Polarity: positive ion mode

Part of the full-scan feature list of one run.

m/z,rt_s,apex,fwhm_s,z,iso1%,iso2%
512.513,1053,4.2e1,23,-,-,-
539.527,1053,3.9e1,10,-,-,-
599.517,1053,3.7e1,5,-,-,-
559.484,1053,3.3e1,4,-,-,-
823.513,1053,3.1e1,5,-,-,-
653.579,1053,2.7e1,3,-,-,-
582.582,1054,7.9e1,6,-,-,-
568.563,1054,7.0e1,5,-,-,-
536.507,1054,6.6e1,3,-,-,-
548.511,1054,5.6e1,10,-,-,-
429.370,1054,5.4e1,5,-,-,-
686.648,1054,5.3e1,11,-,-,-
304.969,1054,3.4e1,7,-,-,-
182.189,1054,3.3e1,14,-,-,-
555.555,1054,2.6e1,5,-,-,-
605.560,1054,6.0e1,5,-,-,-
534.495,1054,5.2e1,10,-,-,-
579.558,1054,4.6e1,5,-,-,-
229.138,1054,4.0e1,14,-,-,-
508.474,1054,3.8e1,6,-,-,-
186.148,1054,3.5e1,6,-,-,-
746.721,1054,3.4e1,4,-,-,-
584.609,1054,2.8e1,4,-,-,-
678.661,1055,7.4e1,12,-,-,-
760.737,1055,3.5e1,5,-,-,-
627.547,1055,3.3e1,3,-,-,-
124.086,1055,1.8e1,6,-,-,-
674.641,1055,7.7e1,8,-,-,-
100.110,1055,7.4e1,3,-,-,-
201.231,1055,4.5e1,3,-,-,-
677.669,1055,3.4e1,4,-,-,-
547.480,1055,3.2e1,5,-,-,-
586.522,1055,3.2e1,4,-,-,-
128.142,1055,3.1e1,2,-,-,-
523.495,1055,2.7e1,3,-,-,-
443.319,1055,1.9e1,3,-,-,-
359.232,1055,1.8e1,3,-,-,-
399.319,1055,1.8e1,6,-,-,-
644.593,1056,5.8e1,8,-,-,-
581.565,1056,4.3e1,4,-,-,-
510.495,1056,4.2e1,9,-,-,-
716.691,1056,4.1e1,4,-,-,-
710.661,1056,4.1e1,5,-,-,-
102.126,1056,4.0e1,5,-,-,-
496.487,1056,2.4e1,5,-,-,-
462.848,1056,2.0e1,11,-,-,-
197.974,1056,1.7e1,7,-,-,-
596.596,1056,6.7e1,5,-,-,-
105.954,1056,4.6e1,5,-,-,-
902.699,1056,2.2e1,7,-,-,-
339.342,1056,1.8e1,4,-,-,-
617.577,1057,4.5e1,4,-,-,-
615.547,1057,4.0e1,5,-,-,-
707.648,1057,3.7e1,4,-,-,-
229.142,1057,4.3e1,5,-,-,-
641.578,1057,4.1e1,9,-,-,-
591.546,1057,3.8e1,3,-,-,-
682.617,1057,3.5e1,5,-,-,-
215.121,1057,3.2e1,3,-,-,-
571.490,1057,2.8e1,10,-,-,-
959.557,1057,2.6e1,4,-,-,-
421.325,1057,2.1e1,3,-,-,-
706.672,1058,6.4e1,5,-,-,-
613.538,1058,4.3e1,3,-,-,-
524.503,1058,4.2e1,4,-,-,-
530.834,1058,3.5e1,7,-,-,-
768.713,1058,2.2e1,6,-,-,-
674.630,1058,6.9e1,5,-,-,-
609.589,1058,5.4e1,7,-,-,-
658.612,1058,5.4e1,4,-,-,-
1022.656,1058,4.3e1,9,-,-,-
522.488,1058,4.1e1,5,-,-,-
726.658,1058,3.0e1,4,-,-,-
1006.737,1059,5.0e1,4,-,-,-
593.569,1059,4.4e1,4,-,-,-
600.532,1059,4.0e1,4,-,-,-
773.778,1059,3.0e1,5,-,-,-
584.596,1059,2.5e1,6,-,-,-
1181.729,1059,2.0e1,7,-,-,-
102.089,1059,1.8e1,5,-,-,-
822.513,1059,5.7e1,6,-,-,-
712.663,1059,3.1e1,6,-,-,-
681.706,1059,1.7e1,5,-,-,-
650.632,1060,6.9e1,8,-,-,-
587.507,1060,4.2e1,6,-,-,-
1249.705,1060,2.5e1,9,-,-,-
802.778,1060,7.0e1,6,1,41,-
720.696,1060,5.1e1,3,-,-,-
614.554,1060,4.2e1,10,-,-,-
1518.697,1060,3.1e1,8,-,-,-
724.682,1060,3.0e1,6,-,-,-
689.650,1060,2.9e1,6,-,-,-
1074.732,1061,4.8e1,7,-,-,-
730.695,1061,4.2e1,9,-,-,-
1221.741,1061,3.8e1,12,-,-,-
804.798,1061,1.7e1,4,-,-,-
605.892,1061,7.6e1,10,-,-,-
741.867,1061,6.9e1,10,-,-,-
537.903,1061,6.2e1,12,-,-,-
877.840,1061,6.0e1,8,-,-,-
686.637,1061,5.8e1,3,-,-,-
638.639,1061,5.6e1,2,-,-,-
656.596,1061,5.1e1,11,-,-,-
609.451,1061,4.8e1,5,-,-,-
1142.727,1061,4.0e1,3,-,-,-
1382.718,1061,3.6e1,8,-,-,-
625.637,1061,3.5e1,10,-,-,-
1346.669,1061,3.3e1,7,-,-,-
1023.670,1061,3.2e1,5,-,-,-
1450.695,1061,2.4e1,4,-,-,-
990.772,1061,1.8e1,4,-,-,-
809.849,1062,7.9e1,11,-,-,-
552.535,1062,6.5e1,7,-,-,-
1178.765,1062,6.4e1,9,-,-,-
870.768,1062,5.6e1,12,-,-,-
1013.814,1062,5.5e1,8,-,-,-
938.752,1062,5.5e1,11,-,-,-
945.823,1062,4.8e1,11,-,-,-
1081.802,1062,4.5e1,7,-,-,-
716.671,1062,4.3e1,3,-,-,-
977.761,1062,2.8e1,10,-,-,-
559.496,1062,2.7e1,5,-,-,-
916.857,1062,2.0e1,4,-,-,-
1110.767,1062,7.3e1,9,1,26,-
673.877,1062,5.5e1,8,-,-,-
1314.737,1062,4.3e1,9,-,-,-
641.573,1062,4.2e1,3,-,-,-
563.522,1062,3.7e1,5,-,-,-
705.827,1062,2.5e1,4,-,-,-
722.409,1062,1.9e1,4,-,-,-
590.558,1063,6.2e1,8,-,-,-
694.668,1063,6.1e1,4,-,-,-
550.516,1063,6.0e1,5,-,-,-
1006.749,1063,5.2e1,7,-,-,-
599.509,1063,3.8e1,6,-,-,-
1149.776,1063,3.7e1,6,-,-,-
703.862,1063,3.0e1,6,-,-,-
1045.758,1063,3.0e1,7,-,-,-
530.841,1063,2.9e1,7,-,-,-
1278.681,1063,2.8e1,10,-,-,-
754.680,1063,2.7e1,5,-,-,-
1586.696,1063,2.1e1,2,-,-,-
1310.658,1063,1.9e1,4,-,-,-
672.626,1063,6.4e1,12,1,50,-
1246.752,1063,5.3e1,10,-,-,-
554.560,1063,5.1e1,7,-,-,-
666.806,1063,4.3e1,11,-,-,-
567.554,1063,4.1e1,5,-,-,-
839.816,1063,3.5e1,6,-,-,-
1217.764,1063,3.0e1,6,-,-,-
520.470,1063,2.8e1,7,-,-,-
498.491,1063,2.5e1,10,-,-,-
713.651,1063,2.3e1,5,-,-,-
688.659,1064,5.8e1,5,-,-,-
617.562,1064,5.1e1,6,-,-,-
562.520,1064,4.8e1,3,-,-,-
651.644,1064,4.6e1,4,-,-,-
1013.795,1064,3.5e1,5,-,-,-
1222.728,1064,3.1e1,5,-,-,-
909.775,1064,2.8e1,6,-,-,-
1453.672,1064,2.1e1,4,-,-,-
521.469,1064,2.0e1,7,-,-,-
421.331,1064,1.7e1,7,-,-,-
704.673,1065,6.7e1,6,-,-,-
659.607,1065,4.9e1,9,-,-,-
581.576,1065,4.6e1,6,-,-,-
565.539,1065,4.2e1,2,-,-,-
655.602,1065,4.1e1,3,-,-,-
522.491,1065,3.9e1,5,-,-,-
698.642,1065,3.8e1,7,1,63,-
526.523,1065,3.8e1,6,-,-,-
549.508,1065,3.3e1,7,-,-,-
573.500,1065,2.9e1,5,-,-,-
650.847,1065,2.7e1,7,-,-,-
717.688,1065,2.2e1,4,-,-,-
810.839,1065,2.0e1,4,-,-,-
970.709,1065,2.0e1,4,-,-,-
636.633,1065,7.8e1,6,-,-,-
674.641,1065,6.6e1,4,1,60,-
554.550,1065,6.4e1,9,-,-,-
591.553,1065,5.6e1,7,-,-,-
668.608,1065,4.8e1,5,-,-,-
663.657,1065,4.6e1,5,-,-,-
413.266,1065,4.5e1,16,-,-,-
714.672,1065,3.9e1,3,-,-,-
600.529,1065,3.5e1,4,-,-,-
644.597,1066,7.0e1,5,-,-,-
658.612,1066,6.8e1,4,-,-,-
649.634,1066,5.8e1,12,-,-,-
605.561,1066,5.8e1,2,-,-,-
553.538,1066,4.0e1,4,-,-,-
534.485,1066,3.7e1,4,-,-,-
583.597,1066,3.7e1,10,-,-,-
613.533,1066,2.9e1,5,-,-,-
585.491,1066,2.7e1,8,-,-,-
768.714,1066,2.7e1,3,-,-,-
977.739,1066,2.6e1,5,-,-,-
532.478,1066,2.4e1,4,-,-,-
664.664,1066,7.8e1,7,-,-,-
550.525,1066,6.7e1,7,-,-,-
666.674,1066,6.4e1,5,-,-,-
562.528,1066,6.0e1,12,-,-,-
609.596,1066,5.9e1,3,-,-,-
538.520,1066,5.8e1,8,-,-,-
401.932,1066,5.7e1,14,-,-,-
595.583,1066,5.6e1,12,-,-,-
540.542,1066,5.5e1,4,-,-,-
603.549,1066,4.6e1,11,-,-,-
577.541,1066,4.4e1,7,-,-,-
657.592,1066,4.4e1,9,-,-,-
716.690,1066,4.0e1,5,-,-,-
669.592,1066,3.6e1,14,-,-,-
533.459,1066,3.5e1,4,-,-,-
535.484,1066,3.2e1,4,-,-,-
786.803,1066,2.9e1,8,-,-,-
555.566,1066,2.7e1,5,-,-,-
646.618,1067,8.0e1,6,1,66,-
578.552,1067,7.5e1,7,-,-,-
676.648,1067,7.0e1,4,-,-,-
633.597,1067,6.5e1,20,-,-,-
607.581,1067,6.4e1,5,-,-,-
616.568,1067,5.9e1,8,-,-,-
524.508,1067,4.8e1,5,-,-,-
614.555,1067,4.7e1,3,-,-,-
730.686,1067,4.1e1,5,-,-,-
679.676,1067,3.7e1,6,-,-,-
732.729,1067,3.6e1,3,-,-,-
587.518,1067,3.1e1,4,-,-,-
705.836,1067,2.3e1,4,-,-,-
518.461,1067,2.2e1,12,-,-,-
552.542,1067,7.6e1,15,-,-,-
567.562,1067,3.7e1,4,-,-,-
685.618,1067,3.3e1,5,-,-,-
546.490,1067,2.9e1,12,-,-,-
652.655,1068,7.4e1,5,-,-,-
564.542,1068,7.2e1,5,-,-,-
615.549,1068,4.7e1,6,-,-,-
548.506,1068,4.6e1,5,-,-,-
601.538,1068,4.3e1,5,-,-,-
586.522,1068,4.1e1,7,-,-,-
697.634,1068,3.5e1,8,-,-,-
541.541,1068,3.4e1,3,-,-,-
138.975,1069,4.2e1,4,-,-,-
101.507,1069,2.7e1,3,-,-,-
359.802,1070,2.5e1,4,-,-,-
526.688,1070,2.2e1,3,-,-,-
165.985,1070,7.7e1,5,-,-,-
272.882,1070,6.4e1,3,-,-,-
240.888,1070,5.7e1,3,-,-,-
215.888,1070,3.6e1,3,-,-,-
479.711,1070,2.9e1,5,-,-,-
300.890,1071,6.0e1,4,-,-,-
183.962,1071,3.2e1,4,-,-,-
139.466,1071,1.7e1,5,-,-,-
356.826,1072,2.9e1,5,-,-,-
254.912,1073,7.6e1,5,-,-,-
425.753,1073,6.0e1,4,-,-,-
458.734,1073,3.7e1,3,-,-,-
427.748,1073,2.6e1,4,-,-,-
214.885,1073,2.4e1,4,-,-,-
525.675,1073,2.2e1,4,-,-,-
354.835,1073,7.0e1,4,-,-,-
254.908,1073,6.9e1,5,-,-,-
396.734,1073,5.8e1,3,-,-,-
312.807,1073,4.6e1,5,-,-,-
314.810,1073,3.7e1,3,-,-,-
212.882,1073,3.4e1,4,-,-,-
172.956,1074,6.8e1,2,-,-,-
546.635,1074,2.6e1,3,-,-,-
391.788,1074,2.5e1,6,-,-,-
329.807,1074,1.8e1,4,-,-,-
129.953,1074,1.7e1,5,-,-,-
270.888,1075,4.2e1,6,-,-,-
169.976,1075,7.0e1,10,-,-,-
223.982,1075,2.7e1,4,-,-,-
391.775,1075,1.9e1,5,-,-,-
156.966,1076,6.0e1,14,-,-,-
112.959,1076,5.1e1,9,-,-,-
145.928,1076,4.4e1,5,-,-,-
126.960,1076,3.5e1,8,-,-,-
163.991,1076,1.9e1,4,-,-,-
110.518,1076,2.9e1,12,-,-,-
453.788,1076,2.7e1,8,-,-,-
176.972,1076,1.8e1,7,-,-,-
171.992,1077,6.0e1,10,-,-,-
112.957,1077,4.9e1,15,-,-,-
282.904,1077,3.4e1,3,-,-,-
117.933,1077,2.5e1,3,-,-,-
111.521,1077,2.4e1,3,-,-,-
147.968,1077,6.7e1,9,-,-,-
338.842,1078,5.5e1,3,-,-,-
140.958,1079,2.7e1,4,-,-,-
206.431,1079,1.8e1,7,-,-,-
455.766,1079,2.8e1,8,-,-,-
125.468,1079,2.4e1,9,-,-,-
402.805,1079,2.0e1,5,-,-,-
385.820,1080,6.6e1,10,-,-,-
169.979,1080,4.4e1,4,-,-,-
139.963,1080,4.3e1,8,-,-,-
185.958,1080,4.1e1,4,-,-,-
408.776,1080,2.3e1,4,-,-,-
235.953,1080,1.7e1,5,-,-,-
414.742,1081,4.8e1,5,-,-,-
223.908,1081,2.6e1,5,-,-,-
236.943,1081,2.5e1,13,-,-,-
309.833,1081,2.4e1,5,-,-,-
386.826,1081,3.6e1,9,-,-,-
145.929,1081,3.5e1,4,-,-,-
131.965,1081,2.3e1,5,-,-,-
155.988,1082,2.7e1,12,-,-,-
133.970,1082,2.4e1,14,-,-,-
334.869,1083,5.9e1,18,-,-,-
171.991,1083,4.8e1,8,-,-,-
310.845,1083,4.6e1,9,-,-,-
338.838,1083,4.6e1,6,-,-,-
490.733,1083,2.0e1,5,-,-,-
223.912,1083,2.0e1,4,-,-,-
304.882,1084,2.3e1,7,-,-,-
416.750,1084,2.0e1,4,-,-,-
351.866,1084,1.7e1,4,-,-,-
185.917,1084,2.3e1,4,-,-,-
578.654,1085,1.8e1,5,-,-,-
338.843,1085,4.3e1,6,-,-,-
145.934,1085,3.7e1,5,-,-,-
165.447,1086,4.6e1,17,-,-,-
415.751,1086,2.5e1,5,-,-,-
291.854,1086,1.6e1,8,-,-,-
142.961,1087,6.6e1,28,-,-,-
408.777,1087,3.3e1,6,-,-,-
303.879,1087,2.4e1,8,-,-,-
100.508,1087,1.7e1,10,-,-,-
139.965,1088,6.7e1,11,-,-,-
131.972,1088,1.9e1,4,-,-,-
126.965,1089,2.2e1,3,-,-,-
287.886,1089,5.8e1,10,-,-,-
293.842,1089,5.0e1,18,-,-,-
408.786,1089,3.5e1,12,-,-,-
140.959,1089,2.1e1,9,-,-,-
115.967,1090,3.9e1,15,-,-,-
363.791,1090,3.3e1,10,-,-,-
145.930,1090,3.1e1,6,-,-,-
156.966,1090,1.9e1,6,-,-,-
112.958,1090,4.1e1,12,-,-,-
275.891,1091,2.4e1,5,-,-,-
144.934,1091,2.2e1,13,-,-,-
318.794,1091,1.7e1,3,-,-,-
159.966,1092,5.0e1,11,-,-,-
276.888,1092,2.4e1,5,-,-,-
149.950,1092,2.2e1,4,-,-,-
111.968,1093,6.3e1,10,-,-,-
275.884,1093,3.3e1,6,-,-,-
145.935,1094,3.8e1,6,-,-,-
263.866,1094,3.3e1,12,-,-,-
165.444,1094,2.8e1,5,-,-,-
139.963,1095,6.6e1,4,-,-,-
184.980,1096,1.9e1,6,-,-,-
338.843,1097,2.7e1,3,-,-,-
143.959,1098,4.9e1,22,-,-,-
114.967,1098,4.2e1,10,-,-,-
140.955,1098,2.5e1,3,-,-,-
235.866,1099,2.0e1,5,-,-,-
145.930,1100,3.9e1,11,-,-,-
338.837,1100,3.1e1,5,-,-,-
293.842,1101,3.1e1,7,-,-,-
115.964,1101,2.9e1,8,-,-,-
117.932,1102,2.2e1,9,-,-,-
159.965,1102,3.5e1,6,-,-,-
363.788,1102,1.8e1,5,-,-,-
154.964,1104,2.3e1,5,-,-,-
139.962,1104,4.9e1,21,-,-,-
414.740,1104,2.9e1,6,-,-,-
115.966,1105,2.0e1,4,-,-,-
186.954,1107,3.8e1,9,-,-,-
182.984,1108,3.6e1,4,-,-,-
135.944,1109,1.9e1,8,-,-,-
338.846,1109,2.6e1,10,-,-,-
114.964,1110,2.9e1,7,-,-,-
310.850,1110,1.8e1,6,-,-,-
112.954,1110,1.6e1,4,-,-,-
142.960,1113,4.9e1,3,-,-,-
143.958,1113,4.2e1,20,-,-,-
107.953,1114,1.9e1,5,-,-,-
142.963,1115,3.2e1,11,-,-,-
193.924,1116,3.1e1,4,-,-,-
145.930,1117,3.9e1,9,-,-,-
100.932,1117,2.2e1,17,-,-,-
182.982,1117,2.4e1,5,-,-,-
338.841,1118,1.8e1,4,-,-,-
146.938,1119,3.0e1,11,-,-,-
414.741,1122,2.1e1,10,-,-,-
139.964,1124,2.9e1,6,-,-,-
246.859,1126,2.0e1,5,-,-,-
186.957,1127,2.6e1,10,-,-,-
145.931,1133,5.1e1,11,-,-,-
142.960,1133,2.7e1,8,-,-,-
117.935,1134,4.4e1,45,-,-,-
143.959,1134,4.3e1,9,-,-,-
258.888,1134,2.4e1,9,-,-,-
146.938,1139,2.6e1,25,-,-,-
100.932,1141,1.7e1,14,-,-,-
